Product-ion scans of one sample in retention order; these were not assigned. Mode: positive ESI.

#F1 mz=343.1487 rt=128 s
105.032[46%],106.035[10%],163.074[100%],164.076[13%],165.080[7%],171.098[5%],178.997[5%],181.051[8%],185.085[5%],192.000[4%],249.082[5%],254.029[5%],271.091[5%],327.069[5%]

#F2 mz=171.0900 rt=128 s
107.051[31%],109.103[30%],111.007[27%],113.057[31%],115.004[30%],143.106[58%],152.049[26%],152.104[100%],153.091[28%],153.107[29%],155.034[27%],156.098[43%],160.075[30%],169.079[38%]

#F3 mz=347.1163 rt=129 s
95.016[9%],105.032[19%],107.010[9%],111.044[9%],125.058[32%],139.039[17%],153.056[25%],154.059[20%],155.029[14%],155.064[10%],165.081[15%],185.079[100%],186.083[13%],301.128[9%]

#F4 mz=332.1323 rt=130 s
95.084[3%],105.032[19%],122.033[3%],131.047[3%],149.058[100%],150.062[14%],167.070[5%],168.061[3%],205.089[3%],211.054[3%],257.010[3%],263.092[4%],314.138[3%],330.208[4%]

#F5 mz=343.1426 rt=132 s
105.032[54%],106.035[8%],163.073[100%],164.078[15%],165.054[4%],173.130[4%],175.106[4%],178.996[4%],181.047[12%],185.077[4%],214.118[5%],287.062[4%],301.140[6%],327.204[6%]

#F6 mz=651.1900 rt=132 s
150.064[5%],153.055[5%],169.049[5%],178.096[6%],226.891[5%],279.157[6%],309.200[5%],337.104[100%],338.105[15%],339.106[18%],341.203[5%],365.136[10%],367.124[6%],498.140[6%]

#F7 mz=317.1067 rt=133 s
105.031[41%],106.036[10%],123.043[13%],143.113[7%],149.058[100%],150.062[17%],174.138[7%],177.089[56%],179.027[7%],194.052[9%],198.084[8%],209.076[11%],251.081[11%],263.089[11%]

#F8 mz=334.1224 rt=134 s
105.034[34%],123.041[8%],123.118[4%],137.057[10%],147.040[5%],149.059[100%],150.063[10%],167.069[10%],188.069[13%],205.101[7%],206.070[5%],235.012[4%],258.085[4%],314.321[4%]

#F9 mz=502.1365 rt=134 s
99.044[51%],123.043[54%],155.032[51%],181.048[100%],182.063[54%],185.080[49%],187.097[49%],197.125[60%],209.092[58%],241.046[56%],246.131[51%],257.061[63%],369.115[58%],500.210[63%]

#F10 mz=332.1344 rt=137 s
105.033[16%],106.035[3%],110.073[3%],125.058[3%],137.060[3%],149.058[100%],150.061[17%],151.064[3%],181.053[3%],184.099[3%],302.147[3%],315.119[15%],316.122[4%],320.100[3%]

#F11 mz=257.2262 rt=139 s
97.099[27%],105.032[30%],112.112[25%],141.070[24%],163.075[100%],164.075[33%],193.037[26%],193.117[24%],197.186[26%],217.964[26%],237.218[50%],238.225[27%],239.126[99%],239.167[24%]

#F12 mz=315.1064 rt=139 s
105.033[54%],106.036[15%],118.069[9%],125.094[8%],126.092[8%],130.065[8%],149.058[100%],150.063[30%],163.072[11%],177.089[27%],178.093[10%],181.050[7%],237.090[7%],295.137[8%]

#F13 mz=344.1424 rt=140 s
105.031[49%],106.034[7%],125.023[4%],132.107[5%],132.959[4%],163.074[100%],164.076[12%],165.066[5%],181.046[8%],315.119[7%],325.092[5%],326.090[9%],327.092[5%],329.239[4%]

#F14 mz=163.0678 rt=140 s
105.032[100%],106.033[8%],109.101[10%],110.974[8%],121.969[9%],122.059[8%],123.080[10%],131.049[9%],139.979[8%],140.038[9%],143.035[9%],144.088[10%],147.045[9%],152.047[9%]

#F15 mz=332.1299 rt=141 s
105.032[27%],106.035[4%],132.112[4%],149.058[100%],150.060[11%],151.070[4%],177.049[4%],206.081[4%],216.121[4%],226.173[4%],230.022[4%],235.137[5%],255.972[4%],308.061[6%]

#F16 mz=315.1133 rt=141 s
95.051[6%],105.033[26%],105.069[5%],123.039[5%],129.061[5%],149.058[100%],150.065[8%],158.990[5%],171.090[5%],177.090[33%],178.091[6%],194.113[5%],243.990[5%],255.080[5%]

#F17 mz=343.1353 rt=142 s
100.099[5%],105.033[29%],106.035[7%],127.036[4%],135.044[4%],163.073[100%],164.078[7%],165.077[4%],181.047[21%],185.158[4%],189.023[4%],293.058[4%],323.109[5%],341.184[5%]

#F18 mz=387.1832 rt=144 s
95.084[21%],109.060[17%],113.059[13%],135.113[14%],147.113[12%],149.093[15%],161.131[28%],163.107[16%],189.126[11%],207.137[100%],208.137[47%],209.154[14%],225.149[17%],371.226[21%]

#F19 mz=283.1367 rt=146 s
92.998[46%],97.103[41%],113.095[46%],119.084[43%],129.092[45%],162.056[45%],177.159[46%],195.174[52%],202.051[46%],243.240[48%],247.253[48%],261.242[43%],265.144[48%],281.135[100%]

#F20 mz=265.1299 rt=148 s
115.051[21%],116.059[25%],129.070[22%],176.078[25%],187.107[21%],189.092[24%],193.083[66%],194.085[36%],205.122[21%],211.111[34%],229.121[24%],231.116[22%],249.111[100%],250.116[36%]

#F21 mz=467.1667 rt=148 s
103.052[60%],135.076[60%],147.130[62%],151.035[100%],153.122[86%],175.964[55%],194.016[52%],200.109[64%],227.122[52%],245.041[60%],314.134[55%],329.116[60%],384.154[55%],464.952[64%]

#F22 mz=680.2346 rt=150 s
205.129[5%],214.010[5%],216.976[6%],235.086[6%],319.116[5%],337.103[56%],338.108[19%],339.098[9%],351.143[6%],365.134[100%],366.134[41%],456.652[6%],556.698[6%],616.094[6%]

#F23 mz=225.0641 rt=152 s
99.043[7%],105.033[7%],119.050[6%],121.028[7%],133.028[6%],147.044[16%],149.021[9%],173.129[7%],175.037[70%],176.040[9%],192.039[11%],193.044[8%],207.063[100%],208.066[16%]

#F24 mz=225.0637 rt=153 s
119.049[11%],127.073[4%],132.021[4%],147.042[10%],149.021[6%],149.056[5%],167.103[3%],175.038[39%],176.040[6%],192.037[9%],207.064[100%],208.066[17%],209.072[4%],209.153[4%]

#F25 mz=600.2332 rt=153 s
159.077[13%],163.075[22%],191.021[9%],249.109[100%],250.112[14%],259.098[10%],267.123[54%],268.121[17%],283.148[9%],284.152[13%],309.011[11%],365.131[26%],387.181[10%],491.132[10%]

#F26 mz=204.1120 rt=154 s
102.054[7%],105.071[7%],115.978[6%],132.099[15%],135.042[6%],141.082[7%],143.108[18%],147.041[10%],158.116[100%],171.097[12%],175.038[21%],180.067[7%],192.043[8%],195.059[7%]

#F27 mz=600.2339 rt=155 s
159.077[12%],175.079[9%],189.080[15%],204.079[13%],205.083[13%],249.111[100%],250.113[27%],267.120[50%],268.123[11%],283.149[10%],364.178[10%],365.133[44%],366.144[10%],474.146[10%]

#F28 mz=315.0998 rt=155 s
105.031[30%],107.049[10%],130.065[9%],145.054[8%],149.058[100%],150.060[18%],177.090[24%],216.104[9%],217.090[9%],251.135[8%],271.121[10%],279.138[18%],283.154[8%],313.158[15%]

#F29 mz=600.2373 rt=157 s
129.072[12%],131.085[12%],159.078[10%],187.073[12%],204.074[21%],249.110[100%],252.123[11%],267.122[69%],269.118[10%],283.154[12%],284.152[11%],291.108[8%],365.131[30%],366.138[9%]

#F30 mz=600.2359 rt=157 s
157.061[10%],181.048[12%],189.092[10%],199.071[9%],221.081[9%],249.110[100%],250.114[37%],251.124[16%],257.135[9%],267.121[75%],268.123[16%],337.106[10%],365.137[36%],411.153[9%]

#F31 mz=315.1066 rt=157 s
105.032[34%],149.058[100%],150.064[7%],177.090[22%],188.111[6%],191.083[8%],211.076[6%],225.094[6%],277.117[7%],279.136[17%],295.128[13%],297.145[21%],298.151[11%],313.164[5%]

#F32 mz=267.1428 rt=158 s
115.052[14%],128.059[9%],141.069[14%],145.063[11%],157.063[10%],159.081[11%],187.072[10%],207.059[7%],219.102[7%],249.111[100%],249.147[11%],250.111[20%],265.101[9%],265.139[20%]

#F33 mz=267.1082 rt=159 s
128.061[5%],129.067[4%],141.068[4%],144.055[4%],159.079[4%],187.072[6%],189.088[5%],199.073[4%],219.099[4%],231.101[5%],249.110[100%],250.114[15%],251.118[4%],265.139[8%]

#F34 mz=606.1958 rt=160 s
105.030[14%],163.075[26%],193.090[15%],227.169[15%],237.117[17%],261.105[20%],265.136[16%],267.153[34%],291.118[19%],349.197[14%],365.134[100%],398.994[15%],499.219[15%],603.206[19%]

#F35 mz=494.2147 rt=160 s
130.075[10%],211.073[27%],212.080[14%],217.066[13%],236.087[12%],237.089[12%],251.121[12%],277.110[14%],279.137[41%],295.133[12%],297.146[100%],313.140[17%],315.154[42%],343.105[12%]

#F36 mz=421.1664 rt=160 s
128.060[16%],129.068[15%],131.086[9%],144.052[9%],160.083[13%],204.079[18%],206.053[10%],207.102[11%],235.082[12%],249.109[100%],250.117[18%],261.112[10%],265.108[9%],419.130[11%]

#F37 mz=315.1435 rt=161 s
105.032[29%],106.037[6%],107.049[6%],149.058[100%],150.062[14%],151.036[8%],177.090[34%],211.073[10%],213.049[5%],237.090[7%],251.100[5%],279.135[32%],280.138[8%],295.140[6%]

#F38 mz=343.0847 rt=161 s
97.069[5%],105.032[43%],109.027[8%],116.064[6%],163.072[100%],164.077[18%],181.046[33%],199.055[8%],207.063[5%],207.101[6%],224.011[5%],301.115[5%],325.090[15%],327.029[6%]

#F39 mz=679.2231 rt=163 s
99.946[5%],257.058[5%],335.225[4%],336.975[5%],337.103[56%],338.108[9%],339.123[5%],341.189[5%],365.134[100%],366.133[18%],367.141[7%],510.198[4%],600.048[5%],676.849[4%]

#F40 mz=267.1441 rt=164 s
109.072[19%],129.124[19%],142.077[18%],153.127[18%],173.101[17%],174.094[18%],181.165[20%],190.058[43%],194.135[18%],249.110[100%],250.116[19%],251.204[18%],265.103[26%],265.139[61%]

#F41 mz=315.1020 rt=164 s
105.032[30%],105.069[7%],106.036[6%],133.061[18%],149.057[100%],150.062[11%],171.064[6%],177.089[36%],184.045[7%],202.082[7%],279.134[11%],281.155[7%],297.103[7%],301.042[7%]

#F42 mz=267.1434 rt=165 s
115.053[18%],137.130[19%],151.105[20%],189.124[23%],205.085[29%],207.063[65%],217.090[19%],219.098[22%],231.140[22%],249.110[71%],249.143[34%],250.114[23%],265.105[29%],265.138[100%]

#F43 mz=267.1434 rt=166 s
91.052[55%],95.086[32%],109.100[31%],115.053[49%],115.074[29%],130.036[33%],131.083[37%],145.069[31%],172.095[29%],173.058[37%],205.084[75%],235.098[29%],249.109[100%],265.141[84%]

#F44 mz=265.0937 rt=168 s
99.042[35%],115.050[29%],116.055[27%],135.074[23%],145.064[25%],171.102[32%],181.082[22%],189.109[37%],205.085[27%],227.125[66%],243.032[23%],245.134[100%],246.145[27%],249.109[76%]

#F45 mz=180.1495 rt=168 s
95.082[26%],95.970[26%],107.069[100%],110.035[50%],120.857[27%],123.005[26%],124.051[28%],125.054[43%],146.032[30%],153.051[71%],158.970[36%],161.068[27%],163.129[63%],164.134[40%]

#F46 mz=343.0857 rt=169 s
97.026[5%],105.033[31%],108.018[5%],123.006[11%],140.044[4%],155.070[8%],163.073[64%],163.129[6%],164.075[10%],181.048[100%],182.051[10%],199.057[13%],325.091[28%],326.094[10%]

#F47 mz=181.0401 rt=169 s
91.050[16%],101.093[31%],107.068[85%],108.018[25%],123.005[22%],153.053[38%],156.979[15%],160.073[16%],161.059[22%],163.131[100%],164.133[22%],171.059[16%],179.068[20%],179.107[15%]

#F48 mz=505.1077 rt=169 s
107.084[57%],108.076[45%],135.081[57%],181.054[49%],191.147[51%],193.068[47%],203.121[53%],209.153[76%],211.168[84%],267.157[100%],298.107[49%],355.197[53%],381.147[63%],503.124[73%]

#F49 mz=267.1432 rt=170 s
99.042[6%],115.052[11%],116.062[8%],121.099[6%],129.069[7%],161.096[7%],205.081[11%],217.083[7%],219.098[11%],229.218[8%],249.110[100%],249.148[8%],250.114[23%],265.140[11%]

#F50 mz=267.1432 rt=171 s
145.061[6%],173.057[14%],174.062[6%],187.072[6%],204.080[7%],209.114[7%],217.085[8%],237.104[6%],247.079[13%],249.110[100%],250.115[28%],258.165[6%],265.101[8%],265.141[19%]

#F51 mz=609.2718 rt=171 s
151.036[8%],167.065[8%],201.049[8%],209.161[8%],263.141[8%],267.154[100%],268.161[21%],269.169[8%],297.243[8%],299.059[10%],337.102[8%],357.039[8%],365.136[36%],366.135[13%]

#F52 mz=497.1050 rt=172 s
138.029[12%],140.044[9%],149.060[30%],151.038[12%],181.047[100%],199.057[15%],267.152[10%],297.142[17%],315.118[12%],325.090[29%],337.105[57%],338.106[11%],343.102[25%],415.167[10%]

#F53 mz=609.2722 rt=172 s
111.041[5%],121.101[5%],128.071[6%],129.099[5%],256.023[5%],267.154[100%],268.156[10%],309.168[5%],365.135[26%],365.176[7%],366.134[7%],378.092[5%],438.145[5%],606.288[6%]

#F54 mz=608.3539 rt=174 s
153.053[9%],177.110[8%],197.086[9%],211.075[8%],219.096[8%],267.154[100%],268.159[14%],309.140[9%],309.175[14%],365.133[26%],373.133[8%],467.280[9%],591.364[14%],605.188[8%]

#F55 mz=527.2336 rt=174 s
133.064[15%],137.057[35%],163.073[15%],181.048[56%],185.117[14%],221.114[11%],267.159[12%],295.129[11%],327.158[29%],328.161[11%],343.102[12%],345.167[15%],365.132[100%],366.141[20%]

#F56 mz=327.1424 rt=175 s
122.034[16%],131.046[33%],133.062[36%],137.058[100%],139.073[15%],145.062[15%],163.074[39%],285.278[78%],286.279[16%],291.101[16%],295.131[30%],301.132[19%],303.291[16%],325.194[30%]

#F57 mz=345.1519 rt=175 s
105.032[33%],106.036[9%],122.034[7%],137.058[27%],149.058[8%],163.074[100%],164.077[6%],181.047[19%],185.114[24%],272.094[6%],295.133[11%],325.093[8%],327.083[7%],343.074[7%]

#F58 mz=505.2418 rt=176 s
109.100[20%],131.047[14%],135.112[15%],137.094[19%],151.109[17%],175.144[22%],193.156[29%],209.149[18%],211.167[100%],212.169[28%],213.177[15%],267.155[77%],268.157[14%],373.222[16%]

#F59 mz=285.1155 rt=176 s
99.044[40%],113.057[39%],145.998[43%],149.060[44%],165.125[41%],193.077[39%],201.179[36%],221.802[40%],227.749[39%],243.028[52%],248.245[49%],251.120[43%],253.136[56%],261.034[100%]

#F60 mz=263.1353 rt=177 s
97.100[23%],125.093[42%],153.089[18%],171.101[75%],189.110[53%],205.085[34%],209.153[73%],210.155[25%],227.127[100%],227.162[47%],228.167[17%],245.135[68%],246.140[35%],261.110[35%]

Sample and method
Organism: Homo sapiens
Acquired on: maXis
Preparation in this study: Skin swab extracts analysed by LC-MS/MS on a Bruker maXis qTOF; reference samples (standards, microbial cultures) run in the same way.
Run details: material: skin swab
Dataset: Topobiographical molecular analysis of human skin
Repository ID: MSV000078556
